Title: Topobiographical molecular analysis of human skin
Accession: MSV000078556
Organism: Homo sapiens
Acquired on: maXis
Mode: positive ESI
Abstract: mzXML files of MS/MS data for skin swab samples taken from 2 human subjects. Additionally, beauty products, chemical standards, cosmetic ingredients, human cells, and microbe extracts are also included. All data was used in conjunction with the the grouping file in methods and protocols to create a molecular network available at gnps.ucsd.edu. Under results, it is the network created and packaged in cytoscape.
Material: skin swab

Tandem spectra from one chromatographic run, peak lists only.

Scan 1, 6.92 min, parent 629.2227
163.076|95 / 261.110|79 / 325.197|48 / 327.256|42 / 337.104|64 / 338.106|100 / 339.104|45 / 455.261|42 / 627.377|66 / 627.488|42

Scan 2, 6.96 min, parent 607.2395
105.032|30 / 163.075|100 / 164.076|15 / 189.007|9 / 221.119|11 / 411.353|14 / 427.351|11 / 589.413|15 / 589.447|11 / 605.413|9

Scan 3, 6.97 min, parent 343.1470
99.044|8 / 105.033|60 / 106.036|18 / 109.101|8 / 163.075|100 / 164.077|11 / 213.035|10 / 223.135|7 / 227.090|8 / 242.246|8

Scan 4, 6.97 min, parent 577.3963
157.102|5 / 267.164|5 / 285.172|6 / 303.182|6 / 397.346|100 / 398.350|28 / 399.352|8 / 415.352|10 / 495.372|7 / 575.413|80

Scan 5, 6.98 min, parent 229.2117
103.075|22 / 117.091|10 / 121.101|5 / 125.096|6 / 139.112|5 / 149.131|8 / 173.154|6 / 191.179|7 / 209.185|11 / 229.214|100

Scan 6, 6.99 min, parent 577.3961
285.181|7 / 303.185|7 / 337.102|14 / 365.128|8 / 397.345|56 / 398.347|29 / 415.356|12 / 495.376|10 / 513.383|8 / 575.410|100

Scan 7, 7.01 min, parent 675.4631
163.072|10 / 311.291|6 / 315.124|7 / 337.103|49 / 365.135|100 / 366.137|19 / 421.240|6 / 657.454|6 / 667.487|8 / 673.381|7

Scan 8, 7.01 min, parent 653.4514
133.084|13 / 143.912|8 / 177.110|9 / 311.254|10 / 337.105|75 / 338.106|21 / 365.140|8 / 366.138|9 / 465.320|7 / 653.460|100

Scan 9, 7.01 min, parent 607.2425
105.033|39 / 131.081|5 / 163.075|100 / 164.082|13 / 221.117|9 / 393.350|5 / 427.353|5 / 445.364|12 / 531.382|5 / 604.389|5

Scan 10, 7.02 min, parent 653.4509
133.087|9 / 311.248|9 / 337.103|100 / 338.105|22 / 339.110|9 / 365.134|35 / 367.138|11 / 483.367|20 / 644.946|8 / 645.448|8

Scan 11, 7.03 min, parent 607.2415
105.034|42 / 133.085|12 / 163.074|100 / 177.113|21 / 221.115|16 / 395.369|28 / 503.308|16 / 509.399|13 / 600.924|26 / 605.409|11

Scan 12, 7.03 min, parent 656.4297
171.098|17 / 313.269|16 / 365.134|100 / 366.139|32 / 483.362|35 / 641.493|16 / 645.455|16 / 653.462|33 / 653.966|40 / 654.465|35

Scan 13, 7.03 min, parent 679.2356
125.096|11 / 337.104|54 / 338.105|15 / 365.134|100 / 366.138|37 / 395.360|13 / 401.214|9 / 643.489|9 / 677.398|17 / 677.462|14

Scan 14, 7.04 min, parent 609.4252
133.084|15 / 163.074|72 / 221.120|29 / 369.134|15 / 395.366|100 / 396.369|16 / 531.387|26 / 600.922|33 / 601.425|16 / 601.916|15

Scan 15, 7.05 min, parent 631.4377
261.108|31 / 262.111|6 / 409.125|23 / 410.130|7 / 507.197|8 / 629.233|100 / 631.444|7

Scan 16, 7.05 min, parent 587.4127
102.067|20 / 133.085|37 / 177.111|20 / 256.261|20 / 333.301|29 / 411.362|26 / 578.911|82 / 579.416|100 / 579.906|30 / 581.392|23

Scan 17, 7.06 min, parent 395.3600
105.069|25 / 133.100|47 / 145.100|75 / 147.116|32 / 159.116|69 / 195.121|100 / 213.162|23 / 241.193|33 / 275.271|25 / 377.324|51

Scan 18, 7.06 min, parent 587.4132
133.084|56 / 205.158|17 / 333.185|24 / 377.211|23 / 578.909|100 / 579.409|87 / 579.919|28 / 581.392|41 / 581.887|41 / 585.388|17

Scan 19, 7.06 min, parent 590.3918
133.087|20 / 177.112|9 / 377.212|10 / 411.362|11 / 578.909|19 / 579.414|20 / 579.918|14 / 587.423|92 / 587.924|100 / 588.424|52

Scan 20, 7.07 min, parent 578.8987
133.084|47 / 337.101|39 / 381.352|30 / 473.292|28 / 480.805|54 / 501.295|29 / 575.887|66 / 576.372|100 / 577.335|41 / 577.383|31

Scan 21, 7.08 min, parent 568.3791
133.086|10 / 197.226|5 / 556.896|19 / 557.399|13 / 559.379|7 / 559.872|5 / 560.375|6 / 565.410|64 / 565.912|100 / 566.414|35

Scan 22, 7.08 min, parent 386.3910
305.698|5 / 327.180|6 / 339.386|7 / 350.373|11 / 352.386|6 / 368.387|100 / 369.393|23 / 370.400|8 / 373.300|7 / 382.207|7

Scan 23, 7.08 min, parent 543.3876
133.085|31 / 177.111|19 / 377.215|10 / 534.885|100 / 535.385|92 / 535.887|14 / 536.392|10 / 537.360|18 / 537.863|28 / 538.360|14

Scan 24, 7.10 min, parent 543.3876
124.078|7 / 133.086|20 / 177.112|13 / 436.773|11 / 534.884|100 / 535.384|51 / 535.885|15 / 537.362|34 / 537.861|15 / 538.362|8

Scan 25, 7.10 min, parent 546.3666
133.084|10 / 177.110|10 / 534.884|24 / 535.384|33 / 535.887|11 / 537.364|10 / 537.860|12 / 543.396|85 / 543.898|100 / 544.401|44

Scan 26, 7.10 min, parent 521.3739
102.069|11 / 133.085|19 / 177.112|14 / 505.352|12 / 512.870|100 / 513.374|60 / 513.872|15 / 514.377|13 / 515.346|28 / 515.849|29

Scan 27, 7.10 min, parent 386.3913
99.082|10 / 147.120|10 / 179.109|11 / 324.372|11 / 333.363|10 / 338.376|15 / 350.375|22 / 368.387|100 / 368.732|10 / 369.391|46

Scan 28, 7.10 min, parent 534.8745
177.113|73 / 217.147|57 / 243.151|58 / 428.259|57 / 436.773|65 / 523.828|58 / 526.873|86 / 531.849|100 / 532.363|77 / 533.362|93

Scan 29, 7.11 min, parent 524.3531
133.086|27 / 177.112|11 / 512.870|65 / 513.372|46 / 513.874|29 / 515.348|53 / 515.849|25 / 521.383|94 / 521.886|100 / 522.387|50

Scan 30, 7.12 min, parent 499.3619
133.084|14 / 177.110|5 / 285.279|5 / 392.747|9 / 482.845|5 / 490.858|100 / 491.360|46 / 491.861|19 / 493.337|31 / 493.838|21

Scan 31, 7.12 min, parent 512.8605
221.142|73 / 265.162|97 / 285.282|71 / 327.761|59 / 414.768|100 / 415.258|59 / 417.734|65 / 493.363|62 / 511.275|79 / 511.336|100

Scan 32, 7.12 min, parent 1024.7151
166.078|80 / 223.132|90 / 239.137|87 / 293.207|87 / 351.860|100 / 455.212|100 / 632.901|80 / 879.723|90 / 1017.572|90 / 1022.612|100

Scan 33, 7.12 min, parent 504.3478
133.086|5 / 210.115|5 / 276.149|5 / 377.212|5 / 395.225|6 / 493.334|40 / 493.838|20 / 501.320|5 / 501.849|100 / 502.350|43

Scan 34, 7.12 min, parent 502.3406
133.085|23 / 490.858|74 / 491.358|57 / 491.860|26 / 493.334|54 / 493.837|32 / 494.338|13 / 499.372|100 / 499.872|55 / 500.375|25

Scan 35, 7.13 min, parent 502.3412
133.085|21 / 490.855|85 / 491.360|79 / 491.860|24 / 493.336|80 / 493.837|42 / 494.340|21 / 499.373|100 / 499.870|93 / 500.373|52

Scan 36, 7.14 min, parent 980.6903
105.071|53 / 131.069|84 / 141.071|47 / 168.110|47 / 197.137|53 / 231.120|47 / 267.166|49 / 465.342|47 / 963.697|100 / 978.602|65

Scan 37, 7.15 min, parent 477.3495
133.086|10 / 362.220|8 / 370.732|10 / 460.333|7 / 468.844|100 / 469.345|61 / 469.848|17 / 471.322|43 / 471.823|29 / 472.325|7

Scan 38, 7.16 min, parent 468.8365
133.085|59 / 232.127|35 / 327.759|70 / 329.299|37 / 362.225|48 / 370.744|44 / 371.234|70 / 377.209|35 / 460.333|40 / 466.282|100

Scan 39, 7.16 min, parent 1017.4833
105.030|69 / 177.091|100 / 201.112|52 / 439.203|45 / 539.250|49 / 545.228|54 / 695.355|47 / 745.336|58 / 1013.565|66 / 1014.559|52

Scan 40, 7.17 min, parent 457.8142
133.084|25 / 340.209|16 / 351.199|20 / 446.832|55 / 447.331|38 / 447.832|25 / 449.308|100 / 449.811|54 / 450.307|24 / 455.345|36

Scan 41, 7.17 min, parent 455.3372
133.085|20 / 285.275|7 / 340.210|10 / 348.722|8 / 351.200|9 / 446.831|100 / 447.331|40 / 447.833|15 / 449.309|75 / 449.810|32

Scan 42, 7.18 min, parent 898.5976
214.154|23 / 390.747|24 / 467.364|43 / 507.332|29 / 872.766|33 / 879.581|25 / 883.648|23 / 894.655|80 / 895.663|100 / 896.654|30

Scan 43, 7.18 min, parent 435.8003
133.085|13 / 329.186|23 / 329.685|14 / 424.817|43 / 425.319|28 / 425.817|16 / 427.295|100 / 427.798|34 / 428.300|14 / 433.329|18

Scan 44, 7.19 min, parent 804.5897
133.085|34 / 134.087|8 / 177.110|12 / 221.138|13 / 285.277|9 / 353.214|8 / 441.269|9 / 787.580|100 / 788.581|37 / 789.588|10

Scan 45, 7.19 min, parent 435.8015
188.103|10 / 232.128|18 / 329.186|14 / 424.817|28 / 425.320|35 / 425.818|18 / 427.295|100 / 427.799|27 / 428.301|14 / 433.836|9

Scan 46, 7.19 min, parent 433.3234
133.087|14 / 285.276|15 / 318.194|15 / 329.188|30 / 424.817|64 / 425.318|45 / 425.821|20 / 427.297|100 / 427.798|49 / 433.329|31

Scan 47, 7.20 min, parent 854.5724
95.084|20 / 245.067|26 / 515.365|22 / 516.087|21 / 833.616|20 / 850.635|100 / 851.065|22 / 851.524|32 / 851.638|63 / 852.584|22

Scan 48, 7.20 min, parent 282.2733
97.100|31 / 114.090|42 / 123.115|37 / 125.094|31 / 128.106|32 / 135.116|51 / 247.242|90 / 248.246|38 / 265.252|100 / 266.255|33

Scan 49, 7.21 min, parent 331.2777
105.033|16 / 109.102|23 / 123.117|24 / 137.132|16 / 149.060|75 / 239.237|65 / 240.238|25 / 257.246|33 / 313.273|100 / 314.274|31

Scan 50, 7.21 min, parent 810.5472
313.205|16 / 337.094|15 / 365.137|15 / 483.342|31 / 495.342|12 / 777.540|13 / 806.610|100 / 807.614|32 / 808.549|14 / 808.607|19

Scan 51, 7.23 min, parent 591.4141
411.361|100 / 412.364|29 / 413.367|4 / 429.372|11

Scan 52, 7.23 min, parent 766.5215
177.112|14 / 398.253|11 / 462.511|10 / 745.557|24 / 746.556|19 / 762.584|100 / 763.589|69 / 764.423|13 / 764.592|33

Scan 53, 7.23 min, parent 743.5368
133.083|79 / 177.110|71 / 219.125|66 / 221.139|100 / 285.279|51 / 286.284|58 / 309.188|51 / 329.301|93 / 397.238|56 / 479.392|47

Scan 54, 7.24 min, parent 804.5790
133.086|56 / 177.114|39 / 184.071|32 / 236.210|36 / 285.169|34 / 455.801|39 / 491.325|39 / 512.769|38 / 787.576|100 / 788.571|34

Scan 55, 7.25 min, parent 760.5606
133.085|18 / 177.111|16 / 239.088|15 / 285.281|16 / 309.184|18 / 365.129|20 / 700.511|15 / 743.552|100 / 744.549|21 / 745.549|21

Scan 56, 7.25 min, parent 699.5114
117.090|51 / 133.087|100 / 134.087|66 / 177.111|85 / 221.137|72 / 241.258|58 / 285.276|84 / 309.191|48 / 329.302|63 / 503.307|51

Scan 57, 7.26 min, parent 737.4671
112.074|40 / 146.095|40 / 167.109|40 / 193.160|40 / 199.124|48 / 693.441|50 / 721.501|66 / 733.458|47 / 734.448|71 / 735.474|100

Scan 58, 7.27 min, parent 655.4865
117.089|16 / 133.085|59 / 177.112|26 / 221.138|36 / 265.162|18 / 285.276|44 / 309.187|16 / 329.305|39 / 459.277|25 / 655.496|100

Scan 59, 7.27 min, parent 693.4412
307.263|100 / 315.226|49 / 477.284|55 / 529.333|53 / 535.397|53 / 677.483|55 / 679.432|60 / 690.429|96 / 691.403|55 / 691.472|79

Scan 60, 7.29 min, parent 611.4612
133.084|100 / 177.111|84 / 197.227|16 / 221.136|42 / 241.255|24 / 242.253|17 / 265.161|19 / 285.276|47 / 329.304|49 / 415.250|32

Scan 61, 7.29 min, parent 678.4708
320.193|7 / 337.103|50 / 338.103|15 / 365.135|100 / 366.137|35 / 374.219|6 / 469.347|7 / 473.365|7 / 668.449|6 / 675.517|8

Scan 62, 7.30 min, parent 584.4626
133.085|19 / 177.111|14 / 221.137|7 / 265.164|5 / 285.278|13 / 329.304|10 / 371.226|14 / 567.446|100 / 568.449|32 / 569.451|8

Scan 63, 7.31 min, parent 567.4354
133.085|96 / 177.112|100 / 197.227|28 / 221.137|35 / 241.253|21 / 265.161|25 / 283.175|24 / 285.277|50 / 329.301|41 / 371.226|40

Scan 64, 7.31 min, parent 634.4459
115.959|41 / 143.082|70 / 177.108|76 / 270.276|62 / 283.261|100 / 385.225|43 / 404.092|48 / 630.497|57 / 631.433|70 / 632.420|60

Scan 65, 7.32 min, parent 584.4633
133.086|11 / 177.112|7 / 221.138|5 / 285.277|8 / 329.304|5 / 371.226|10 / 567.446|60 / 568.449|17 / 569.453|6 / 584.472|100

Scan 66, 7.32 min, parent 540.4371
133.085|11 / 177.111|11 / 221.138|5 / 285.278|10 / 327.200|15 / 329.304|11 / 523.419|100 / 524.422|33 / 525.424|4

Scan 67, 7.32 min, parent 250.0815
105.034|6 / 176.061|17 / 177.066|8 / 179.059|5 / 202.064|5 / 203.073|26 / 204.080|17 / 232.075|100 / 233.078|24 / 250.085|15

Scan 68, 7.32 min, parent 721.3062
105.033|68 / 106.035|27 / 177.091|64 / 204.079|20 / 232.075|31 / 250.084|100 / 251.088|17 / 363.291|22 / 365.136|85 / 379.198|17

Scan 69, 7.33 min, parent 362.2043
105.033|30 / 163.075|100 / 164.077|12 / 177.068|11 / 203.072|25 / 204.079|18 / 232.075|59 / 233.077|14 / 250.086|84 / 251.088|19

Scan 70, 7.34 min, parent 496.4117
133.085|9 / 177.112|8 / 221.137|4 / 283.175|20 / 285.278|12 / 329.306|6 / 479.394|100 / 480.396|28 / 481.399|4

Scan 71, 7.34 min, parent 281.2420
95.085|27 / 111.116|32 / 123.117|28 / 125.130|31 / 133.100|30 / 149.131|29 / 161.130|36 / 207.174|25 / 245.225|100 / 263.237|77

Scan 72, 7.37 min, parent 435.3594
117.093|12 / 133.085|100 / 151.092|10 / 177.111|14 / 189.165|10 / 239.147|82 / 240.152|11 / 285.277|13 / 329.302|13 / 435.365|71

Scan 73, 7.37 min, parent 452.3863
133.085|18 / 177.111|8 / 239.148|24 / 285.279|5 / 435.368|100 / 436.370|21 / 452.393|4

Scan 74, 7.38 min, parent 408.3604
133.085|14 / 177.111|7 / 195.122|28 / 391.341|100 / 392.345|21

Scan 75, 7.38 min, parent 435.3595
111.116|19 / 119.082|15 / 133.086|83 / 134.090|15 / 177.109|48 / 197.224|19 / 239.148|94 / 240.150|19 / 285.276|29 / 435.365|100

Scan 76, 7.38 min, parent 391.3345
133.086|78 / 134.090|12 / 141.162|11 / 151.097|15 / 177.112|31 / 178.116|11 / 195.122|100 / 196.126|16 / 285.277|16 / 391.340|98

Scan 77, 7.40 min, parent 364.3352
133.085|36 / 151.096|100 / 152.100|9 / 197.222|5 / 285.278|5 / 347.315|69 / 348.318|14

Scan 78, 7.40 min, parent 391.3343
133.086|62 / 141.161|14 / 151.098|12 / 177.112|38 / 195.121|100 / 197.129|14 / 251.048|25 / 285.275|24 / 295.264|12 / 391.340|50

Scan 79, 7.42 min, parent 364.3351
105.034|10 / 111.117|15 / 133.086|39 / 151.096|100 / 155.179|13 / 163.075|18 / 243.101|24 / 285.256|12 / 347.314|67 / 348.319|31

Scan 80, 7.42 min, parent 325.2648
125.065|68 / 149.133|100 / 172.085|71 / 174.094|74 / 176.149|63 / 204.100|63 / 273.149|68 / 279.212|74 / 282.173|66 / 285.279|76

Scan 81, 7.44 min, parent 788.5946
173.153|88 / 184.071|41 / 231.196|100 / 283.261|41 / 289.242|43 / 337.099|44 / 367.290|43 / 406.325|41 / 491.298|52 / 771.571|51

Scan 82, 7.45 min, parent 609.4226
147.115|15 / 157.101|11 / 177.112|11 / 295.190|17 / 393.351|29 / 411.360|100 / 412.366|36 / 429.371|16 / 430.373|16 / 447.380|15

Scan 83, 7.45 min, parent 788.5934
173.154|100 / 231.199|59 / 249.212|63 / 289.234|47 / 309.282|34 / 348.716|36 / 365.133|34 / 482.358|33 / 770.509|36 / 771.589|52

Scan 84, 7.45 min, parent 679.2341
257.809|5 / 318.220|6 / 337.104|59 / 338.109|11 / 339.104|7 / 364.134|5 / 365.133|100 / 366.137|23 / 367.140|6 / 513.434|10

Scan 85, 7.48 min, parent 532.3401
163.109|17 / 227.161|15 / 397.263|12 / 435.367|100 / 436.369|21 / 437.366|11 / 452.395|33 / 453.396|16 / 454.401|12 / 529.348|12

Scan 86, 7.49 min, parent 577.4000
133.084|17 / 309.277|100 / 310.281|22 / 337.105|35 / 365.136|27 / 568.898|47 / 569.398|36 / 571.375|20 / 571.871|16 / 575.374|19

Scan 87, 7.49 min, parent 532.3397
117.069|13 / 141.115|15 / 250.107|11 / 435.368|100 / 436.367|36 / 437.366|14 / 452.392|52 / 453.397|11 / 522.307|11 / 529.346|14

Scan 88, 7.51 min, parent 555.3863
133.081|15 / 309.277|100 / 310.281|31 / 481.254|11 / 546.884|71 / 547.383|34 / 547.895|15 / 549.352|22 / 549.860|21 / 553.367|20

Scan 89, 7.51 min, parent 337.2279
129.072|93 / 131.086|71 / 140.983|71 / 195.137|93 / 205.064|75 / 257.254|100 / 293.033|82 / 305.698|96 / 315.678|79 / 320.180|79

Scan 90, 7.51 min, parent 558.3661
123.118|17 / 133.085|18 / 309.278|100 / 310.280|29 / 539.387|17 / 547.391|18 / 547.886|22 / 555.395|49 / 555.899|36 / 556.407|20

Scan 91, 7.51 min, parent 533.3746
309.278|100 / 310.281|28 / 435.366|20 / 452.395|23 / 524.870|33 / 525.371|41 / 527.352|40 / 527.847|17 / 531.371|16 / 533.382|97

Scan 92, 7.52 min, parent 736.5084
137.061|17 / 154.086|17 / 172.096|17 / 277.093|14 / 539.446|12 / 556.462|60 / 574.466|100 / 575.468|43 / 576.469|13 / 733.459|14

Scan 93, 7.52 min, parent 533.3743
133.089|8 / 309.278|100 / 310.282|17 / 313.276|8 / 452.391|20 / 524.873|46 / 525.374|32 / 527.350|25 / 527.851|12 / 531.363|14

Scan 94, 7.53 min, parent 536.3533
133.086|23 / 309.278|100 / 310.277|58 / 457.348|34 / 524.872|28 / 525.376|33 / 525.875|28 / 533.384|54 / 533.885|39 / 534.385|49

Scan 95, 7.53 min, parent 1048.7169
77.044|10 / 149.102|11 / 185.143|12 / 286.198|11 / 309.277|100 / 310.282|14 / 452.361|9 / 519.334|10 / 559.297|9 / 571.410|10

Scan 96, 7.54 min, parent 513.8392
309.277|100 / 310.281|33 / 457.373|11 / 481.355|11 / 502.861|33 / 503.358|31 / 505.333|30 / 505.833|11 / 511.371|34 / 511.871|34

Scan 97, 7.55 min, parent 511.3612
99.043|10 / 107.086|10 / 265.255|12 / 309.277|100 / 310.280|26 / 491.382|11 / 502.855|51 / 503.355|23 / 503.859|10 / 505.334|49

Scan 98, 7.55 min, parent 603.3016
125.134|61 / 249.212|42 / 284.110|59 / 313.272|59 / 365.137|100 / 366.133|42 / 483.360|55 / 483.394|42 / 523.427|70 / 601.405|43

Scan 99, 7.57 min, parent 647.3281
109.101|29 / 142.936|32 / 239.084|32 / 243.118|24 / 265.097|48 / 337.105|82 / 365.135|39 / 483.377|30 / 527.394|100 / 528.389|45

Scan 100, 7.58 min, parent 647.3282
95.085|36 / 131.009|24 / 195.061|25 / 239.177|27 / 265.098|30 / 329.309|30 / 337.104|76 / 347.252|24 / 527.391|100 / 528.394|29
